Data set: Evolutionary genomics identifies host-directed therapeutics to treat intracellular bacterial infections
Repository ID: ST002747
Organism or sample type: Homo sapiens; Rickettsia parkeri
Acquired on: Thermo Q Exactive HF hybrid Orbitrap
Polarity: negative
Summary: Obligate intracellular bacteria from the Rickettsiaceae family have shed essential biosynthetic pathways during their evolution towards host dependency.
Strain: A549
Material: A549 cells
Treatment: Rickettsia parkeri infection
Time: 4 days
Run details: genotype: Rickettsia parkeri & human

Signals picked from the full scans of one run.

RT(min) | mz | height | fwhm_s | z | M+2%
7.01 | 262.7588 | 1.8e5 | 6 | - | -
7.01 | 177.8366 | 1.7e5 | 9 | - | -
7.01 | 558.4891 | 1.6e5 | 5 | - | -
7.01 | 178.8338 | 1.4e5 | 7 | - | -
7.01 | 80.9773 | 1.3e5 | 6 | - | -
7.01 | 178.0508 | 1.3e5 | 10 | - | -
7.01 | 632.4216 | 1.3e5 | 4 | - | -
7.02 | 260.7614 | 5.6e5 | 6 | - | -
7.02 | 256.7671 | 5.4e5 | 6 | - | -
7.02 | 197.8165 | 4.7e5 | 6 | - | -
7.02 | 408.6267 | 4.3e5 | 5 | - | -
7.02 | 177.9030 | 1.2e5 | 7 | - | -
7.02 | 257.8969 | 1.1e5 | 4 | - | -
7.02 | 137.0243 | 9.1e4 | 14 | - | -
7.03 | 126.9049 | 9.0e5 | 28 | - | -
7.03 | 243.0622 | 5.2e5 | 3 | - | -
7.03 | 336.6914 | 3.5e5 | 5 | - | -
7.03 | 130.9575 | 1.8e5 | 5 | - | -
7.03 | 212.0750 | 2.8e5 | 23 | - | -
7.03 | 121.9045 | 1.6e5 | 6 | - | -
7.04 | 196.8113 | 1.0e6 | 15 | - | -
7.04 | 173.9261 | 2.9e5 | 14 | - | -
7.04 | 202.8024 | 1.5e5 | 4 | - | -
7.04 | 259.8854 | 9.8e4 | 3 | - | -
7.05 | 198.8082 | 1.3e6 | 15 | - | -
7.05 | 128.0352 | 1.2e6 | 17 | - | -
7.05 | 203.7990 | 5.0e5 | 13 | - | -
7.05 | 133.0666 | 4.8e5 | 20 | - | -
7.05 | 117.9286 | 4.5e5 | 12 | - | -
7.05 | 265.8509 | 3.2e5 | 4 | - | -
7.05 | 221.9027 | 2.9e5 | 13 | - | -
7.05 | 257.8943 | 1.5e5 | 7 | - | -
7.05 | 234.8506 | 1.5e5 | 6 | - | -
7.05 | 137.8981 | 1.4e5 | 6 | - | -
7.05 | 64.4552 | 1.4e5 | 7 | - | -
7.05 | 192.0665 | 1.2e5 | 5 | - | -
7.05 | 214.8797 | 1.1e5 | 8 | - | -
7.05 | 223.9001 | 1.0e5 | 7 | - | -
7.05 | 165.8943 | 5.0e5 | 8 | - | -
7.05 | 132.0124 | 4.3e5 | 5 | - | -
7.05 | 267.8479 | 2.6e5 | 4 | - | -
7.05 | 91.0194 | 2.3e5 | 11 | - | -
7.05 | 315.8332 | 1.8e5 | 5 | - | -
7.05 | 118.9250 | 1.7e5 | 12 | - | -
7.05 | 142.0508 | 1.5e5 | 12 | - | -
7.05 | 121.0294 | 1.4e5 | 5 | - | -
7.05 | 298.8071 | 1.4e5 | 12 | - | -
7.05 | 317.8302 | 1.4e5 | 7 | - | -
7.05 | 255.8977 | 1.4e5 | 8 | - | -
7.05 | 220.8529 | 1.1e5 | 5 | - | -
7.05 | 171.8604 | 1.1e5 | 7 | - | -
7.05 | 392.6528 | 9.2e4 | 8 | - | -
7.06 | 119.9074 | 4.0e5 | 7 | - | -
7.06 | 232.8537 | 1.9e5 | 6 | - | -
7.06 | 316.7227 | 1.9e5 | 7 | - | -
7.06 | 318.7200 | 1.4e5 | 9 | - | -
7.06 | 138.8814 | 1.1e5 | 7 | - | -
7.06 | 390.6553 | 1.1e5 | 6 | - | -
7.06 | 255.8943 | 1.0e5 | 4 | - | -
7.07 | 118.9268 | 1.3e5 | 7 | - | -
7.07 | 314.7259 | 1.3e5 | 4 | - | -
7.07 | 213.8796 | 5.9e5 | 8 | - | -
7.07 | 215.8766 | 2.3e5 | 8 | - | -
7.07 | 119.0348 | 1.8e5 | 10 | - | -
7.07 | 164.8974 | 1.5e5 | 9 | - | -
7.07 | 277.7701 | 9.6e4 | 9 | - | -
7.08 | 99.9258 | 5.8e5 | 13 | - | -
7.08 | 182.8712 | 4.9e5 | 8 | - | -
7.08 | 184.8683 | 3.1e5 | 8 | - | -
7.08 | 242.7902 | 1.2e5 | 10 | - | -
7.08 | 157.9312 | 1.2e5 | 4 | - | -
7.08 | 166.8606 | 9.8e4 | 9 | - | -
7.09 | 187.0378 | 1.1e6 | 3 | - | -
7.09 | 116.0352 | 6.9e5 | 21 | - | -
7.09 | 189.0349 | 3.6e5 | 4 | - | -
7.09 | 197.7986 | 3.5e5 | 18 | - | -
7.09 | 151.0610 | 1.5e5 | 4 | - | -
7.09 | 197.0667 | 1.5e5 | 3 | - | -
7.09 | 179.8921 | 1.4e5 | 5 | - | -
7.10 | 125.8730 | 3.4e5 | 11 | - | -
7.10 | 166.8361 | 1.9e5 | 2 | - | -
7.10 | 94.9950 | 1.7e5 | 18 | - | -
7.10 | 190.8610 | 1.4e5 | 7 | - | -
7.10 | 165.8438 | 1.0e5 | 4 | - | -
7.10 | 92.9280 | 8.8e5 | 24 | - | -
7.10 | 87.0087 | 7.2e5 | 29 | - | -
7.10 | 94.9250 | 6.1e5 | 19 | - | -
7.10 | 183.8344 | 3.8e5 | 6 | - | -
7.10 | 203.8442 | 3.2e5 | 7 | - | -
7.10 | 197.7942 | 1.5e5 | 13 | - | -
7.10 | 197.8250 | 1.3e5 | 8 | - | -
7.10 | 206.8398 | 1.2e5 | 5 | - | -
7.10 | 195.8281 | 1.1e5 | 9 | - | -
7.10 | 244.8346 | 1.1e5 | 7 | - | -
7.11 | 195.8617 | 7.1e5 | 17 | - | -
7.11 | 199.8572 | 4.3e5 | 15 | - | -
7.11 | 161.8498 | 3.1e5 | 7 | - | -
7.12 | 179.8403 | 9.5e5 | 10 | - | -
7.12 | 197.8594 | 8.6e5 | 17 | - | -
7.12 | 181.8374 | 8.5e5 | 11 | - | -
7.12 | 127.8701 | 2.5e5 | 9 | - | -
7.12 | 163.8469 | 2.5e5 | 8 | - | -
7.12 | 211.8308 | 1.8e5 | 6 | - | -
7.12 | 199.8735 | 1.7e5 | 7 | - | -
7.12 | 195.8246 | 1.3e5 | 8 | - | -
7.12 | 122.8941 | 1.2e5 | 12 | - | -
7.12 | 177.8447 | 1.1e5 | 6 | - | -
7.12 | 96.9221 | 1.3e5 | 12 | - | -
7.12 | 201.8705 | 1.2e5 | 7 | - | -
7.12 | 159.8603 | 1.1e5 | 13 | - | -
7.15 | 199.7941 | 1.6e5 | 8 | - | -
7.15 | 160.8791 | 1.4e5 | 10 | - | -
7.15 | 168.8576 | 1.1e5 | 8 | - | -
7.16 | 217.8654 | 4.9e5 | 8 | - | -
7.16 | 119.0540 | 3.3e5 | 19 | - | -
7.16 | 170.9021 | 2.7e5 | 12 | - | -
7.16 | 240.1038 | 1.2e6 | 3 | 1 | -
7.16 | 297.8690 | 8.8e5 | 11 | 1 | 91
7.16 | 75.0087 | 6.2e5 | 19 | - | -
7.16 | 261.8923 | 5.0e5 | 11 | - | -
7.16 | 301.8628 | 2.9e5 | 8 | - | -
7.16 | 172.8992 | 1.3e5 | 7 | - | -
7.16 | 93.0079 | 1.3e5 | 27 | - | -
7.16 | 239.0975 | 1.2e5 | 3 | - | -
7.16 | 223.0771 | 1.1e5 | 3 | - | -
7.16 | 314.0362 | 9.8e4 | 3 | - | -
7.17 | 215.8683 | 7.9e5 | 8 | - | -
7.17 | 195.8587 | 3.2e5 | 3 | - | -
7.17 | 130.0872 | 2.1e5 | 4 | - | -
7.17 | 199.8540 | 1.7e5 | 3 | - | -
7.17 | 179.0873 | 1.2e5 | 3 | - | -
7.17 | 228.0699 | 1.1e5 | 16 | - | -
7.18 | 189.0403 | 9.6e4 | 3 | - | -
7.19 | 283.0785 | 1.3e5 | 5 | - | -
7.19 | 282.0843 | 8.6e5 | 3 | 1 | -
7.19 | 187.0377 | 6.5e5 | 3 | - | -
7.19 | 318.0608 | 6.4e5 | 4 | - | -
7.19 | 197.7580 | 5.3e5 | 5 | - | -
7.19 | 195.7618 | 4.4e5 | 5 | - | -
7.19 | 320.0580 | 2.5e5 | 3 | - | -
7.19 | 189.0348 | 2.4e5 | 3 | - | -
7.19 | 195.8644 | 2.2e5 | 5 | - | -
7.19 | 601.1529 | 1.8e5 | 3 | - | -
7.19 | 255.7468 | 1.4e5 | 12 | - | -
7.19 | 391.9937 | 1.4e5 | 3 | - | -
7.19 | 393.9905 | 1.0e5 | 3 | - | -
7.20 | 263.8893 | 2.9e5 | 11 | - | -
7.20 | 90.9883 | 2.2e5 | 6 | - | -
7.20 | 162.8025 | 1.3e5 | 7 | - | -
7.20 | 255.7501 | 1.2e5 | 10 | - | -
7.21 | 183.0426 | 2.1e5 | 8 | - | -
7.21 | 91.0202 | 1.9e5 | 3 | - | -
7.21 | 151.0610 | 1.9e5 | 3 | - | -
7.21 | 162.8788 | 1.2e5 | 2 | - | -
7.21 | 160.8811 | 1.2e5 | 2 | - | -
7.21 | 197.0666 | 1.2e5 | 4 | - | -
7.21 | 247.1121 | 3.0e5 | 5 | 1 | -
7.21 | 219.8624 | 9.1e4 | 3 | - | -
7.22 | 197.7994 | 2.7e5 | 6 | - | -
7.22 | 215.8766 | 1.4e5 | 9 | - | -
7.22 | 192.9000 | 1.1e5 | 8 | - | -
7.23 | 197.8567 | 3.8e5 | 3 | - | -
7.23 | 255.8944 | 1.3e5 | 13 | - | -
7.23 | 232.0648 | 9.1e4 | 4 | - | -
7.25 | 215.1400 | 7.4e5 | 3 | 1 | -
7.25 | 197.7556 | 4.2e5 | 6 | - | -
7.25 | 260.8158 | 2.8e5 | 14 | - | -
7.25 | 235.1089 | 1.4e5 | 4 | - | -
7.26 | 258.8188 | 8.6e5 | 14 | - | -
7.26 | 256.8219 | 8.3e5 | 15 | - | -
7.26 | 253.8268 | 8.1e5 | 14 | - | -
7.26 | 219.8452 | 7.4e5 | 14 | - | -
7.26 | 261.8129 | 6.3e5 | 23 | - | -
7.26 | 221.8422 | 5.3e5 | 14 | - | -
7.26 | 169.8338 | 4.0e5 | 13 | - | -
7.26 | 167.8366 | 3.6e5 | 13 | - | -
7.26 | 267.8478 | 3.0e5 | 14 | - | -
7.26 | 233.1546 | 2.8e5 | 19 | - | -
7.26 | 105.0192 | 2.4e5 | 11 | - | -
7.26 | 171.8313 | 2.3e5 | 12 | - | -
7.26 | 190.0719 | 1.9e5 | 3 | - | -
7.26 | 63.9560 | 1.5e5 | 14 | - | -
7.26 | 104.9538 | 1.2e5 | 13 | - | -
7.26 | 130.0509 | 1.2e5 | 5 | - | -
7.26 | 64.4562 | 1.0e5 | 15 | - | -
7.26 | 63.9570 | 1.0e5 | 14 | - | -
7.26 | 222.8498 | 9.5e4 | 11 | - | -
7.27 | 340.0340 | 1.1e5 | 3 | - | -
7.28 | 285.0938 | 4.7e5 | 4 | - | -
7.28 | 336.0912 | 2.8e5 | 3 | - | -
7.28 | 346.9631 | 2.4e5 | 3 | - | -
7.28 | 348.9599 | 1.9e5 | 3 | - | -
7.28 | 64.5192 | 1.5e5 | 4 | - | -
7.28 | 382.9400 | 1.3e5 | 3 | - | -
7.28 | 64.5202 | 1.1e5 | 3 | - | -
7.28 | 334.0047 | 1.0e5 | 4 | - | -
7.28 | 320.0751 | 1.9e5 | 4 | - | -
7.28 | 332.0074 | 1.3e5 | 5 | - | -
7.28 | 384.9366 | 1.2e5 | 3 | - | -
7.30 | 257.8255 | 1.9e5 | 3 | - | -
